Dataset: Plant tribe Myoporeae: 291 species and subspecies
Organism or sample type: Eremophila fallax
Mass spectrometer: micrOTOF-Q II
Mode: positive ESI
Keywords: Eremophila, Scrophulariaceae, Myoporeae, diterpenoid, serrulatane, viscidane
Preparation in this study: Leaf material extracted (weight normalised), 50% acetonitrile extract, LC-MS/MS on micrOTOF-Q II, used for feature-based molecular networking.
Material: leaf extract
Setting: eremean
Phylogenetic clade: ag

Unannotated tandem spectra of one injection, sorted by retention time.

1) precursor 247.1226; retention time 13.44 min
mz	81.0721	83.0486	91.0515	95.0122	105.0723	133.0666	151.0755
Int.	30	1000	31	282	31	33	121

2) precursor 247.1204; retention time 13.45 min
mz	81.0346	81.0745	83.0490	95.0128	96.0136	135.9789	151.0759
Int.	34	34	1000	257	37	29	108

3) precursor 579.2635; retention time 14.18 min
mz	83.0495	84.0501	163.0735	165.0515	181.0900	181.1257	183.0693	183.1178	201.0723	239.1350	247.1220	263.1229	281.1390	311.1606	365.1354	463.1970
Int.	1000	106	59	47	76	217	71	51	83	56	52	49	62	61	66	164

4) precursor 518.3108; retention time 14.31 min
mz	83.0491	104.1063	183.0872	184.0723	185.0738	500.2966	501.3161
Int.	101	492	53	1000	49	72	42

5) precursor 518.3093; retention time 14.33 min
mz	71.0795	86.0986	104.1078	105.1370	147.0505	184.0739	185.0849	500.2962
Int.	43	43	762	49	44	1000	90	99

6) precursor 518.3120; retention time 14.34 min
mz	83.0482	86.0967	104.1074	183.0593	184.0728	184.1589	185.0804	258.1125	500.3249	501.3087
Int.	87	65	673	30	1000	40	56	36	67	48

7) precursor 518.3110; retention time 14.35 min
mz	60.0793	83.0482	86.0993	104.1077	105.1144	125.0004	181.1288	184.0728	185.0774	258.1111	335.2801	500.3148
Int.	43	81	66	750	49	41	32	1000	41	32	40	78

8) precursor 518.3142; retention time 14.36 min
mz	83.0497	86.0960	104.1072	105.1119	125.0016	181.1423	184.0749	185.0763	221.2007	258.1171	301.2517	500.3157	501.3372
Int.	112	60	989	48	33	34	1000	92	35	57	31	70	38

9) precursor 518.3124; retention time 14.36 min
mz	83.0499	86.0953	104.1078	105.1091	155.0617	164.1595	184.0742	185.0730	258.1132	335.2609	441.2549	500.3026	501.3051
Int.	57	34	708	44	31	34	1000	61	36	31	24	54	24

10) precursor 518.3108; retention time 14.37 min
mz	83.0463	86.0980	104.1065	105.1088	184.0730	185.0765	191.1261	258.1042	405.1935	500.3036	518.3150
Int.	27	24	786	62	1000	59	32	51	26	56	324

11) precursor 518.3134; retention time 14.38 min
mz	83.0514	86.0963	104.1064	105.1093	106.1158	181.1276	184.0734	185.0823	186.0816	258.1247	291.2299	335.2521	349.1641	500.3286	501.2854	518.3177
Int.	85	39	843	45	28	34	1000	56	24	40	27	28	30	76	39	510

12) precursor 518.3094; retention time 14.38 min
mz	60.0825	83.0496	86.0954	104.1066	105.1097	184.0739	185.0773	258.1066	258.1466	300.1564	304.2776	500.3226
Int.	26	87	57	697	26	1000	104	37	28	26	29	31
